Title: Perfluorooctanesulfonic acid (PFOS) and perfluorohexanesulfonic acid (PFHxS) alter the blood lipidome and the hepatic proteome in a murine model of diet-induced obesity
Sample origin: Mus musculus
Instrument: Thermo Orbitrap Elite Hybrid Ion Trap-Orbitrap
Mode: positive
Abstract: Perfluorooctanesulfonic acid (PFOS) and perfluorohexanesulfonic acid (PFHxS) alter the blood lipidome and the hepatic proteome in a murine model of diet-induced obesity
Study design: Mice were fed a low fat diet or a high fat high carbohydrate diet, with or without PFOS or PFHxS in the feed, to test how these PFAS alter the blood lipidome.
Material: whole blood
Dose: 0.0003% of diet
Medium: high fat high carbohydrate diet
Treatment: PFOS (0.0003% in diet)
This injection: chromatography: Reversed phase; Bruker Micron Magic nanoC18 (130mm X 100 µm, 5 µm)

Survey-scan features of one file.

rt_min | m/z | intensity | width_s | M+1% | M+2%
26.79 | 503.286 | 1.9e3 | 46 | 108 | -
26.79 | 761.400 | 1.9e3 | 31 | 82 | -
26.79 | 692.852 | 1.3e3 | 23 | - | -
26.79 | 769.913 | 1.3e3 | 41 | - | -
26.79 | 510.614 | 1.2e3 | 20 | 95 | -
26.79 | 765.919 | 1.1e3 | 31 | - | -
26.82 | 732.830 | 2.2e3 | 22 | 66 | -
26.82 | 738.866 | 1.6e3 | 22 | 55 | -
26.82 | 743.821 | 1.4e3 | 26 | - | -
26.82 | 478.544 | 1.1e3 | 32 | 85 | -
26.82 | 757.290 | 1.0e3 | 20 | - | -
26.85 | 752.334 | 2.3e3 | 23 | 49 | -
26.85 | 507.936 | 1.4e3 | 44 | - | -
26.85 | 513.611 | 1.0e3 | 11 | - | -
26.87 | 721.839 | 2.3e3 | 23 | 66 | -
26.87 | 730.353 | 2.2e3 | 20 | 62 | -
26.87 | 537.579 | 1.5e3 | 12 | - | -
26.87 | 780.904 | 1.4e3 | 32 | 66 | -
26.87 | 512.523 | 1.1e3 | 18 | - | -
26.87 | 444.899 | 1.1e3 | 46 | - | -
26.87 | 651.400 | 1.0e3 | 30 | - | -
26.89 | 741.343 | 2.2e3 | 22 | 74 | -
26.89 | 749.857 | 2.0e3 | 23 | 50 | -
26.89 | 754.928 | 1.2e3 | 25 | - | -
26.92 | 713.326 | 2.2e3 | 40 | 68 | -
26.92 | 582.353 | 1.9e3 | 11 | - | -
26.94 | 724.317 | 1.3e3 | 23 | - | -
26.94 | 744.323 | 1.2e3 | 22 | - | -
26.94 | 754.813 | 1.0e3 | 31 | - | -
26.97 | 510.634 | 3.8e3 | 16 | 69 | -
26.97 | 516.310 | 2.4e3 | 20 | 101 | -
26.97 | 590.867 | 2.1e3 | 10 | 61 | -
26.97 | 518.275 | 2.1e3 | 43 | - | -
26.97 | 532.951 | 1.8e3 | 35 | - | -
26.97 | 530.965 | 1.4e3 | 43 | - | -
26.97 | 503.935 | 1.3e3 | 54 | - | -
26.97 | 521.985 | 1.3e3 | 35 | - | -
26.97 | 784.952 | 1.3e3 | 12 | - | -
26.97 | 599.380 | 1.1e3 | 8 | - | -
26.97 | 782.474 | 1.1e3 | 13 | - | -
27.01 | 516.289 | 1.8e3 | 23 | - | -
27.01 | 529.313 | 1.6e3 | 35 | - | -
27.01 | 773.961 | 1.4e3 | 25 | 86 | -
27.03 | 523.637 | 2.2e3 | 32 | 72 | -
27.07 | 514.637 | 2.1e3 | 34 | 70 | -
27.07 | 551.920 | 1.8e3 | 33 | 79 | -
27.07 | 517.962 | 1.8e3 | 29 | 98 | -
27.07 | 765.448 | 1.4e3 | 22 | 116 | -
27.09 | 517.941 | 3.2e3 | 22 | - | -
27.09 | 532.616 | 2.2e3 | 40 | - | -
27.09 | 752.366 | 1.4e3 | 39 | - | -
27.09 | 516.624 | 1.3e3 | 38 | - | -
27.09 | 783.413 | 1.2e3 | 32 | - | -
27.11 | 451.912 | 1.1e3 | 13 | - | -
27.11 | 528.287 | 9.9e2 | 31 | 98 | -
27.14 | 459.240 | 2.2e3 | 21 | - | -
27.14 | 743.852 | 1.7e3 | 26 | 60 | -
27.14 | 532.637 | 1.5e3 | 22 | 69 | -
27.14 | 543.988 | 1.5e3 | 42 | - | -
27.14 | 502.303 | 1.5e3 | 32 | - | -
27.14 | 771.870 | 1.4e3 | 30 | 89 | -
27.14 | 736.843 | 1.2e3 | 82 | - | -
27.14 | 776.826 | 1.1e3 | 15 | - | -
27.14 | 787.461 | 1.1e3 | 19 | 74 | -
27.14 | 543.276 | 1.1e3 | 14 | - | -
27.14 | 441.072 | 1.0e3 | 15 | - | -
27.14 | 533.963 | 9.9e2 | 12 | - | -
27.14 | 760.879 | 9.8e2 | 20 | - | -
27.16 | 604.367 | 1.7e3 | 12 | 55 | -
27.16 | 437.257 | 1.2e3 | 21 | 67 | -
27.16 | 566.596 | 1.1e3 | 39 | 89 | -
27.19 | 530.985 | 2.1e3 | 17 | 95 | -
27.19 | 547.291 | 2.1e3 | 13 | - | -
27.19 | 763.357 | 1.9e3 | 16 | 62 | -
27.19 | 612.880 | 1.8e3 | 12 | 83 | -
27.19 | 735.339 | 1.7e3 | 27 | 81 | -
27.19 | 774.348 | 1.7e3 | 20 | 54 | -
27.19 | 538.313 | 1.6e3 | 38 | 71 | -
27.19 | 414.061 | 1.3e3 | 22 | - | -
27.19 | 527.198 | 1.2e3 | 42 | 93 | -
27.19 | 531.299 | 1.1e3 | 45 | - | -
27.21 | 525.310 | 2.6e3 | 15 | 81 | -
27.21 | 431.092 | 2.2e3 | 69 | - | -
27.21 | 754.843 | 1.6e3 | 20 | 66 | -
27.21 | 529.647 | 1.5e3 | 42 | - | -
27.26 | 522.611 | 1.3e3 | 29 | 56 | -
27.26 | 537.287 | 1.2e3 | 29 | - | -
27.26 | 1037.270 | 1.0e3 | 21 | - | -
27.28 | 485.621 | 1.0e3 | 30 | - | -
27.33 | 545.995 | 1.4e3 | 30 | - | -
27.39 | 539.985 | 2.1e3 | 16 | 68 | -
27.39 | 474.584 | 1.3e3 | 30 | - | -
27.39 | 476.199 | 1.1e3 | 139 | - | -
27.39 | 470.611 | 9.9e2 | 32 | - | -
27.39 | 622.849 | 9.7e2 | 24 | - | -
27.42 | 785.370 | 1.3e3 | 23 | 76 | -
27.42 | 541.874 | 1.2e3 | 32 | 79 | -
27.42 | 796.361 | 9.6e2 | 38 | 88 | -
27.46 | 473.915 | 2.6e3 | 24 | - | -
27.46 | 507.894 | 1.9e3 | 18 | 96 | -
27.46 | 545.640 | 1.1e3 | 31 | 70 | -
27.46 | 765.865 | 9.9e2 | 45 | 78 | -
27.46 | 793.883 | 9.6e2 | 23 | 103 | -
27.48 | 757.352 | 1.0e3 | 51 | 79 | -
27.48 | 472.263 | 9.6e2 | 30 | 85 | -
27.50 | 457.608 | 1.3e3 | 27 | - | -
27.50 | 551.962 | 1.2e3 | 47 | 85 | -
27.50 | 536.661 | 1.1e3 | 52 | - | -
27.50 | 464.936 | 1.1e3 | 27 | 102 | -
27.50 | 686.912 | 9.7e2 | 18 | - | -
27.54 | 430.888 | 1.3e4 | 17 | - | -
27.54 | 432.885 | 1.0e4 | 18 | - | -
27.54 | 428.891 | 6.8e3 | 17 | - | -
27.54 | 452.870 | 4.5e3 | 6 | - | -
27.54 | 434.882 | 4.3e3 | 17 | - | -
27.54 | 454.867 | 3.6e3 | 8 | - | -
27.54 | 554.660 | 1.2e3 | 13 | 71 | -
27.62 | 561.967 | 1.2e3 | 24 | - | -
27.66 | 489.259 | 1.3e3 | 18 | - | -
27.66 | 560.315 | 1.0e3 | 30 | 110 | -
27.69 | 571.225 | 1.3e3 | 14 | - | -
27.69 | 466.942 | 1.3e3 | 18 | - | -
27.69 | 562.302 | 1.2e3 | 32 | - | -
27.69 | 545.661 | 1.1e3 | 15 | - | -
27.69 | 479.611 | 1.0e3 | 34 | - | -
27.71 | 488.590 | 3.9e3 | 12 | - | -
27.71 | 559.131 | 3.1e3 | 7 | - | -
27.71 | 554.176 | 2.4e3 | 8 | - | -
27.71 | 522.904 | 1.7e3 | 13 | - | -
27.71 | 816.214 | 1.7e3 | 7 | 76 | -
27.71 | 742.196 | 1.6e3 | 25 | - | -
27.71 | 556.549 | 1.5e3 | 21 | 69 | -
27.74 | 781.824 | 1.2e3 | 162 | - | -
27.74 | 552.988 | 1.1e3 | 31 | 78 | -
27.74 | 730.826 | 1.1e3 | 16 | - | -
27.78 | 509.874 | 9.6e2 | 22 | - | -
27.87 | 559.131 | 3.5e3 | 8 | - | -
27.87 | 488.611 | 1.1e3 | 34 | - | -
27.91 | 389.251 | 6.1e3 | 34 | - | -
27.91 | 432.091 | 6.1e3 | 22 | 14 | -
27.93 | 551.920 | 1.4e3 | 22 | - | -
27.93 | 560.671 | 1.0e3 | 42 | - | -
27.96 | 481.618 | 1.0e3 | 20 | - | -
27.98 | 1111.289 | 2.9e3 | 7 | - | -
27.98 | 1113.287 | 2.5e3 | 23 | 67 | -
27.98 | 815.214 | 2.3e3 | 15 | - | -
27.98 | 1037.270 | 2.0e3 | 9 | 104 | -
27.98 | 503.600 | 1.9e3 | 33 | - | -
27.98 | 1186.308 | 1.9e3 | 10 | - | -
27.98 | 1260.327 | 1.8e3 | 23 | - | -
27.98 | 390.254 | 1.6e3 | 27 | - | -
27.98 | 1262.326 | 1.5e3 | 14 | - | -
27.98 | 554.995 | 1.4e3 | 18 | - | -
27.98 | 1040.268 | 1.3e3 | 12 | - | -
27.98 | 889.233 | 1.1e3 | 37 | - | -
27.98 | 963.251 | 1.1e3 | 37 | - | -
27.98 | 1074.307 | 9.6e2 | 27 | - | -
28.03 | 537.245 | 1.9e3 | 20 | 72 | -
28.05 | 576.977 | 1.0e3 | 48 | - | -
28.08 | 606.828 | 1.3e3 | 15 | - | -
28.10 | 415.052 | 2.8e3 | 81 | 24 | -
28.16 | 496.294 | 1.2e3 | 29 | - | -
28.19 | 385.147 | 2.3e3 | 14 | - | -
28.19 | 514.972 | 1.1e3 | 18 | - | -
28.19 | 582.103 | 9.9e2 | 196 | - | -
28.22 | 1112.288 | 2.2e3 | 12 | 100 | -
28.22 | 1261.327 | 1.8e3 | 20 | - | -
28.22 | 1187.306 | 1.7e3 | 7 | 82 | -
28.22 | 1039.270 | 1.4e3 | 20 | - | -
28.22 | 1115.288 | 1.2e3 | 14 | - | -
28.22 | 1185.307 | 1.1e3 | 10 | - | -
28.25 | 529.313 | 1.1e3 | 29 | - | -
28.27 | 501.634 | 1.1e3 | 10 | - | -
28.27 | 518.610 | 9.8e2 | 23 | - | -
28.31 | 552.255 | 1.2e3 | 29 | - | -
28.31 | 585.901 | 1.0e3 | 10 | 82 | -
28.33 | 430.888 | 9.1e3 | 9 | 8 | 69
28.33 | 428.891 | 4.0e3 | 9 | - | -
28.33 | 434.882 | 3.4e3 | 9 | - | -
28.33 | 419.316 | 1.3e3 | 61 | - | -
28.36 | 454.867 | 1.7e3 | 10 | - | -
28.36 | 516.289 | 1.2e3 | 33 | - | -
28.36 | 508.962 | 1.1e3 | 41 | - | -
28.39 | 541.121 | 1.4e4 | 1004 | - | -
28.39 | 489.071 | 1.5e3 | 63 | - | -
28.39 | 442.301 | 1.2e3 | 31 | - | -
28.42 | 414.073 | 1.1e3 | 19 | - | -
28.44 | 387.199 | 1.9e3 | 14 | - | -
28.44 | 387.235 | 1.4e3 | 27 | - | -
28.47 | 532.616 | 1.8e3 | 23 | 105 | -
28.47 | 566.931 | 1.1e3 | 26 | 53 | -
28.47 | 557.095 | 1.0e3 | 58 | - | -
28.49 | 628.194 | 1.2e3 | 21 | 60 | -
28.56 | 653.142 | 1.1e3 | 34 | 67 | -
28.60 | 684.203 | 1.5e4 | 375 | 56 | -
28.60 | 667.176 | 8.3e3 | 216 | 51 | 32
28.60 | 651.145 | 3.4e3 | 83 | - | -
28.60 | 741.195 | 2.8e3 | 239 | - | -
28.60 | 687.200 | 2.3e3 | 267 | - | -
28.60 | 759.222 | 2.2e3 | 324 | 73 | -
28.60 | 743.193 | 1.5e3 | 37 | - | -
28.60 | 617.137 | 1.4e3 | 135 | - | -
28.60 | 547.626 | 1.3e3 | 35 | - | -
28.68 | 581.271 | 1.0e3 | 38 | - | -
28.74 | 547.291 | 1.5e3 | 32 | - | -
28.81 | 419.030 | 9.6e2 | 86 | - | -
28.84 | 511.121 | 1.1e3 | 9 | - | -
28.84 | 489.139 | 1.1e3 | 13 | - | -
28.88 | 758.221 | 3.8e3 | 39 | - | -
28.88 | 652.145 | 1.8e3 | 76 | - | -
28.98 | 431.225 | 1.8e3 | 13 | - | -
29.01 | 561.967 | 9.9e2 | 18 | - | -
29.09 | 523.113 | 1.8e3 | 84 | - | -
29.18 | 469.105 | 1.0e3 | 25 | - | -
29.20 | 371.315 | 2.4e3 | 43 | - | -
29.20 | 550.001 | 1.1e3 | 11 | - | -
29.20 | 555.676 | 1.0e3 | 7 | - | -
29.23 | 535.035 | 1.0e3 | 15 | - | -
29.37 | 475.251 | 1.9e3 | 13 | - | -
29.37 | 393.225 | 1.6e3 | 32 | 30 | -
29.41 | 469.329 | 1.5e3 | 104 | - | -
29.41 | 452.881 | 1.0e3 | 28 | - | -
29.45 | 584.276 | 3.2e3 | 16 | 31 | -
29.45 | 606.258 | 1.3e3 | 16 | 42 | -
29.45 | 418.280 | 1.1e3 | 21 | - | -
29.47 | 579.352 | 1.1e3 | 12 | 75 | -
29.51 | 540.158 | 2.1e3 | 426 | - | -
29.53 | 452.870 | 2.6e3 | 8 | - | -
29.53 | 434.882 | 2.5e3 | 11 | - | -
29.53 | 454.867 | 2.1e3 | 13 | - | -
29.58 | 431.092 | 2.3e3 | 22 | - | -
29.58 | 493.030 | 1.2e3 | 41 | - | -
29.58 | 392.288 | 1.2e3 | 55 | - | -
29.58 | 597.152 | 1.1e3 | 46 | - | -
29.61 | 466.141 | 1.1e3 | 68 | - | -
29.63 | 564.140 | 5.0e3 | 14 | 29 | -
29.72 | 514.322 | 1.1e3 | 12 | - | -
29.76 | 519.278 | 1.0e3 | 15 | - | -
29.78 | 527.069 | 1.0e3 | 146 | - | -
29.83 | 608.702 | 1.0e3 | 8 | 79 | -
29.89 | 441.072 | 1.2e3 | 23 | - | -
29.89 | 698.255 | 9.9e2 | 372 | - | -
29.91 | 356.103 | 2.5e3 | 19 | 35 | -
29.98 | 614.178 | 1.8e3 | 440 | - | -
30.04 | 558.348 | 1.2e3 | 11 | 37 | -
30.07 | 563.304 | 1.3e3 | 11 | - | -
30.21 | 550.217 | 1.9e3 | 474 | - | -
30.23 | 414.061 | 1.1e3 | 69 | - | -
30.23 | 654.125 | 1.1e3 | 371 | - | -
30.27 | 616.139 | 2.0e3 | 411 | - | -
30.35 | 602.375 | 1.5e3 | 13 | 46 | -
30.35 | 607.330 | 9.5e2 | 16 | - | -
30.38 | 399.178 | 1.1e3 | 12 | - | -
30.38 | 686.396 | 9.7e2 | 14 | - | -
30.56 | 425.311 | 1.3e3 | 34 | - | -
30.58 | 615.139 | 4.4e3 | 902 | - | -
30.58 | 689.158 | 1.7e3 | 173 | 63 | -
30.58 | 442.338 | 1.1e3 | 30 | - | -
30.58 | 374.102 | 1.0e3 | 98 | - | -
30.60 | 612.180 | 1.3e4 | 805 | - | -
30.60 | 447.293 | 5.7e3 | 27 | 27 | -
30.60 | 646.401 | 1.8e3 | 12 | - | -
30.60 | 466.141 | 1.1e3 | 21 | - | -
30.60 | 449.121 | 1.1e3 | 174 | - | -
30.64 | 580.123 | 1.4e3 | 156 | - | -
30.64 | 730.422 | 1.1e3 | 14 | - | -
30.67 | 430.888 | 1.3e4 | 7 | - | -
30.67 | 432.885 | 8.8e3 | 7 | - | -
30.67 | 428.891 | 6.3e3 | 7 | - | -
30.67 | 434.882 | 4.3e3 | 7 | - | -
30.67 | 452.870 | 3.8e3 | 7 | - | -
30.67 | 454.867 | 3.5e3 | 7 | - | -
30.67 | 431.092 | 2.6e3 | 12 | - | -
30.67 | 450.873 | 1.8e3 | 16 | - | -
30.67 | 629.192 | 1.1e3 | 29 | 66 | -
30.67 | 735.377 | 9.7e2 | 9 | - | -
30.75 | 628.195 | 1.6e3 | 12 | - | -
30.80 | 1111.289 | 1.2e3 | 15 | 82 | -
30.86 | 447.123 | 5.1e3 | 425 | - | -
30.86 | 690.427 | 2.0e3 | 10 | - | -
30.86 | 432.090 | 2.0e3 | 116 | - | -
30.86 | 774.448 | 1.1e3 | 15 | - | -
30.95 | 751.439 | 1.4e3 | 11 | 37 | -
31.00 | 373.220 | 4.9e3 | 24 | 19 | -
31.00 | 542.120 | 4.7e3 | 499 | - | -
31.05 | 430.888 | 1.2e4 | 13 | 9 | 84
31.05 | 428.891 | 6.4e3 | 12 | - | -
31.05 | 434.882 | 3.9e3 | 19 | - | -
31.05 | 734.453 | 1.8e3 | 12 | - | -
31.05 | 450.873 | 1.4e3 | 12 | - | -
31.05 | 456.864 | 1.1e3 | 22 | - | -
31.05 | 415.070 | 1.0e3 | 39 | - | -
31.07 | 491.262 | 1.1e3 | 109 | - | -
31.17 | 441.072 | 1.2e4 | 19 | 24 | -
31.17 | 481.064 | 7.5e3 | 19 | 30 | -
31.17 | 459.083 | 4.6e3 | 19 | 27 | -
31.17 | 431.092 | 2.4e3 | 27 | - | -
31.17 | 476.109 | 2.0e3 | 16 | 32 | -
31.26 | 702.213 | 1.2e3 | 18 | - | -
31.32 | 543.117 | 3.6e3 | 482 | - | -
31.32 | 445.277 | 1.4e3 | 28 | - | -
31.43 | 686.199 | 4.9e3 | 332 | - | -
31.43 | 682.904 | 1.0e3 | 12 | - | -
31.46 | 674.390 | 1.0e3 | 28 | - | -
31.49 | 704.916 | 1.2e3 | 24 | - | -
31.49 | 557.163 | 1.1e3 | 12 | - | -
31.54 | 611.184 | 2.0e4 | 809 | - | -
31.54 | 430.888 | 9.5e3 | 9 | - | -
31.54 | 452.870 | 2.2e3 | 9 | - | -
31.54 | 454.867 | 1.7e3 | 10 | - | -
31.54 | 376.202 | 1.6e3 | 23 | - | -
31.54 | 450.873 | 1.2e3 | 7 | - | -
31.56 | 414.061 | 1.4e4 | 18 | 21 | -
31.56 | 432.072 | 2.0e3 | 18 | - | -
31.56 | 353.194 | 1.2e3 | 35 | - | -
31.56 | 449.097 | 1.0e3 | 33 | - | -
31.60 | 454.053 | 3.2e3 | 20 | 26 | -
31.63 | 696.403 | 1.3e3 | 20 | 73 | -
31.68 | 718.417 | 1.1e3 | 15 | 60 | -
31.73 | 613.180 | 4.7e3 | 810 | - | -
31.76 | 726.930 | 1.0e3 | 14 | - | -
31.79 | 601.189 | 2.8e3 | 13 | 37 | -
31.81 | 471.306 | 1.8e3 | 16 | - | -
31.84 | 471.184 | 2.2e3 | 13 | - | -
31.84 | 387.098 | 1.5e3 | 28 | - | -
31.90 | 432.885 | 6.1e3 | 11 | - | -
31.90 | 428.891 | 3.7e3 | 10 | - | -
31.90 | 493.030 | 1.6e3 | 28 | - | -
32.12 | 357.189 | 1.0e3 | 12 | - | -
32.18 | 504.119 | 1.3e3 | 9 | - | -
32.27 | 599.861 | 1.1e3 | 15 | - | -
32.27 | 417.040 | 9.9e2 | 30 | - | -
32.29 | 719.382 | 1.1e3 | 21 | - | -
32.32 | 714.427 | 1.1e3 | 34 | 52 | -
32.39 | 454.867 | 3.5e3 | 10 | - | -
32.39 | 450.873 | 2.1e3 | 12 | - | -
32.41 | 430.888 | 1.5e4 | 10 | - | -
32.41 | 432.885 | 1.3e4 | 10 | - | -
32.41 | 428.891 | 7.9e3 | 10 | - | -
32.41 | 434.882 | 5.6e3 | 10 | - | -
32.41 | 452.870 | 4.0e3 | 12 | - | -
32.44 | 613.361 | 1.0e3 | 22 | - | -
32.49 | 621.875 | 1.0e3 | 41 | - | -
32.51 | 639.394 | 1.4e3 | 28 | - | -
32.51 | 758.453 | 1.3e3 | 25 | 50 | -
32.51 | 635.374 | 1.3e3 | 25 | - | -
32.54 | 641.871 | 9.6e2 | 27 | - | -
32.57 | 643.887 | 1.4e3 | 25 | - | -
32.57 | 674.432 | 1.1e3 | 21 | - | -
32.60 | 399.163 | 2.5e3 | 15 | - | -
32.60 | 665.900 | 1.4e3 | 32 | 75 | -
32.66 | 657.388 | 1.6e3 | 26 | 68 | -
32.66 | 661.407 | 1.0e3 | 38 | - | -
32.68 | 441.071 | 1.4e3 | 22 | - | -
32.68 | 766.472 | 1.0e3 | 12 | - | -
32.71 | 701.414 | 1.6e3 | 33 | - | -
32.71 | 705.434 | 1.4e3 | 32 | 62 | -
32.71 | 648.380 | 1.1e3 | 22 | - | -
32.71 | 1112.289 | 1.0e3 | 28 | 62 | -
32.73 | 687.914 | 1.6e3 | 22 | 87 | -
32.73 | 683.420 | 1.5e3 | 43 | 71 | -
32.73 | 709.927 | 1.4e3 | 28 | - | -
32.73 | 802.480 | 1.2e3 | 24 | - | -
32.73 | 727.446 | 1.2e3 | 28 | - | -
32.73 | 718.458 | 1.1e3 | 19 | - | -
32.73 | 681.430 | 1.0e3 | 34 | - | -
32.81 | 702.438 | 2.6e3 | 158 | - | -
32.81 | 707.910 | 1.7e3 | 22 | 60 | -
32.81 | 679.400 | 1.3e3 | 30 | 114 | -
32.86 | 733.466 | 1.7e3 | 137 | 54 | -
32.86 | 653.334 | 1.2e3 | 81 | - | -
32.86 | 846.506 | 1.1e3 | 16 | - | -
32.88 | 441.210 | 1.8e3 | 39 | - | -
32.88 | 631.353 | 1.3e3 | 54 | - | -
32.88 | 762.484 | 1.2e3 | 19 | - | -
32.88 | 731.939 | 1.0e3 | 36 | - | -
32.88 | 701.915 | 9.9e2 | 17 | - | -
32.88 | 691.919 | 9.9e2 | 41 | - | -
32.94 | 680.425 | 2.7e3 | 159 | - | -
32.94 | 483.353 | 1.4e3 | 24 | - | -
32.94 | 723.427 | 1.2e3 | 19 | 74 | -
32.94 | 703.442 | 1.2e3 | 94 | - | -
32.94 | 729.923 | 1.1e3 | 30 | - | -
32.94 | 710.429 | 9.9e2 | 30 | - | -
32.94 | 753.953 | 9.7e2 | 15 | - | -
32.99 | 353.230 | 8.7e3 | 19 | 19 | -
32.99 | 505.334 | 7.2e3 | 22 | 20 | -
32.99 | 542.323 | 2.3e3 | 11 | - | -
32.99 | 500.379 | 1.9e3 | 26 | - | -
32.99 | 473.146 | 1.7e3 | 42 | - | -
32.99 | 675.379 | 1.2e3 | 32 | - | -
32.99 | 766.471 | 1.2e3 | 109 | - | -
32.99 | 697.362 | 1.1e3 | 28 | - | -
32.99 | 692.406 | 1.0e3 | 24 | - | -
32.99 | 417.246 | 9.9e2 | 31 | - | -
33.03 | 440.088 | 7.6e3 | 13 | 23 | -
33.03 | 462.070 | 2.4e3 | 12 | - | -
33.03 | 622.899 | 1.9e3 | 126 | 53 | -
33.03 | 401.000 | 1.4e3 | 35 | - | -
33.03 | 763.491 | 1.1e3 | 89 | - | -
